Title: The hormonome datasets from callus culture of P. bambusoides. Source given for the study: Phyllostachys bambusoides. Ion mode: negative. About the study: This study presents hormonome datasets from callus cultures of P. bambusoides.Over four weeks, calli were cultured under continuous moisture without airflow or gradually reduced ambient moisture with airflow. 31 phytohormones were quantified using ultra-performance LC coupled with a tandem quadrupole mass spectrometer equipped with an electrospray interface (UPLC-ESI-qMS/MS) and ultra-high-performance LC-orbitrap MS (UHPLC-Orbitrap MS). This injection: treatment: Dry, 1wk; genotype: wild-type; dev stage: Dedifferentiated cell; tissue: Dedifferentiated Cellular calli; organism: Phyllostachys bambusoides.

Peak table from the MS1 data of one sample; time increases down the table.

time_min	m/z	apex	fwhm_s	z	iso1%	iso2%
17.07	331.192	3.3e3	5	-	-	-
17.11	333.208	2.4e3	4	-	-	-
17.12	333.120	2.7e3	12	-	-	-
17.13	333.147	1.6e3	3	-	-	-
17.15	331.104	3.9e3	29	-	-	-
17.16	331.140	8.8e3	29	-	-	-
17.20	333.099	1.6e3	3	-	-	-
17.24	331.119	7.5e4	8	-	-	-
17.25	331.249	2.5e4	7	-	-	-
17.27	333.229	2.4e3	9	-	-	-
17.27	333.147	2.4e3	5	-	-	-
17.29	333.156	5.0e3	54	-	-	-
17.29	333.099	1.5e3	3	-	-	-
17.32	331.131	1.7e3	3	-	-	-
17.35	331.167	1.6e3	5	-	-	-
17.41	333.183	1.3e3	5	-	-	-
17.46	333.031	7.8e3	9	-	-	-
17.47	333.120	2.6e3	29	-	-	-
17.48	333.229	1.4e3	3	-	-	-
17.51	331.240	1.9e6	9	-	-	-
17.52	333.245	1.4e4	8	-	-	-
17.56	333.192	1.4e4	11	-	-	-
17.57	331.203	1.9e3	5	-	-	-
17.59	331.192	6.5e3	6	-	-	-
17.60	333.229	1.8e3	5	-	-	-
17.62	333.183	1.6e3	3	-	-	-
17.64	333.111	1.6e3	3	-	-	-
17.65	333.099	2.0e3	3	-	-	-
17.67	331.167	3.3e3	10	-	-	-
17.68	331.256	4.9e3	5	-	-	-
17.69	331.260	6.8e3	7	-	-	-
17.69	331.219	6.7e3	4	-	-	-
17.69	331.223	4.7e3	3	-	-	-
17.70	333.245	8.5e3	8	-	-	-
17.72	331.104	4.7e3	34	-	-	-
17.74	333.229	2.3e3	6	-	-	-
17.74	333.147	1.6e3	3	-	-	-
17.77	331.192	1.5e3	3	-	-	-
17.79	331.204	1.7e3	8	-	-	-
17.82	333.147	2.0e3	5	-	-	-
17.82	331.131	1.7e3	3	-	-	-
17.83	331.192	2.1e3	4	-	-	-
17.88	331.132	1.4e3	2	-	-	-
17.91	331.177	7.2e4	11	-	-	-
17.96	331.167	1.7e3	5	-	-	-
17.99	333.168	2.0e6	8	-	-	-
17.99	330.983	2.1e3	3	-	-	-
18.00	331.070	1.6e3	3	-	-	-
18.04	331.155	1.4e4	29	-	-	-
18.07	331.192	1.8e3	10	-	-	-
18.09	333.229	2.5e3	2	-	-	-
18.10	333.284	2.5e3	6	-	-	-
18.17	331.166	1.8e3	3	-	-	-
18.20	331.249	2.8e4	8	-	-	-
18.25	331.118	5.9e3	18	-	-	-
18.27	333.075	3.4e3	11	-	-	-
18.27	331.177	4.3e4	10	-	-	-
18.28	333.208	1.9e3	3	-	-	-
18.29	331.000	1.3e4	89	-	-	-
18.32	333.146	1.6e3	8	-	-	-
18.34	330.984	2.8e3	6	-	-	-
18.36	331.240	5.1e3	13	-	-	-
18.37	331.204	1.8e3	5	-	-	-
18.40	333.229	5.2e3	11	-	-	-
18.41	333.156	5.5e3	22	-	-	-
18.43	331.167	1.5e3	4	-	-	-
18.47	333.120	2.9e3	13	-	-	-
18.52	328.120	3.4e3	5	-	-	-
18.53	322.070	3.3e3	4	-	-	-
18.57	322.130	1.8e3	9	-	-	-
18.66	328.177	6.6e3	11	-	-	-
18.80	322.137	1.8e3	3	-	-	-
18.80	328.139	9.0e3	9	-	-	-
18.85	322.166	3.1e3	27	-	-	-
18.85	328.222	4.8e5	15	-	-	-
19.04	328.249	2.1e3	6	-	-	-
19.04	322.203	5.3e3	12	-	-	-
19.05	328.177	1.8e3	3	-	-	-
19.08	328.149	3.1e3	7	-	-	-
19.10	328.177	2.4e3	4	-	-	-
19.12	322.130	2.8e3	4	-	-	-
19.21	328.177	1.6e3	5	-	-	-
19.27	322.094	2.0e3	15	-	-	-
19.28	328.139	4.0e3	9	-	-	-
19.30	322.166	2.8e3	16	-	-	-
19.33	328.156	1.2e3	2	-	-	-
19.36	322.211	1.9e3	5	-	-	-
19.39	328.177	2.3e3	12	-	-	-
19.48	322.175	7.4e3	23	-	-	-
19.49	328.185	7.7e3	21	-	-	-
19.49	322.130	3.8e3	9	-	-	-
19.52	328.156	5.2e3	3	-	-	-
19.54	328.223	3.6e6	9	-	-	-
19.55	322.166	2.8e3	16	-	-	-
19.57	328.239	1.4e4	8	-	-	-
19.59	322.203	1.7e4	10	-	-	-
19.63	328.140	2.4e3	6	-	-	-
19.70	322.115	1.3e3	3	-	-	-
19.73	328.249	2.0e3	3	-	-	-
19.75	328.177	1.7e3	10	-	-	-
19.77	322.166	1.6e3	6	-	-	-
19.83	322.212	9.8e2	3	-	-	-
19.83	328.140	2.2e3	8	-	-	-
19.92	328.177	1.8e3	7	-	-	-
19.99	322.212	3.7e3	9	-	-	-
20.05	322.136	2.6e4	8	-	-	-
20.09	328.149	2.8e3	9	-	-	-
20.19	328.140	3.4e3	18	-	-	-
20.22	322.212	1.5e3	4	-	-	-
20.28	322.166	2.5e3	8	-	-	-
20.31	322.212	1.6e3	3	-	-	-
20.45	328.156	1.8e3	4	-	-	-
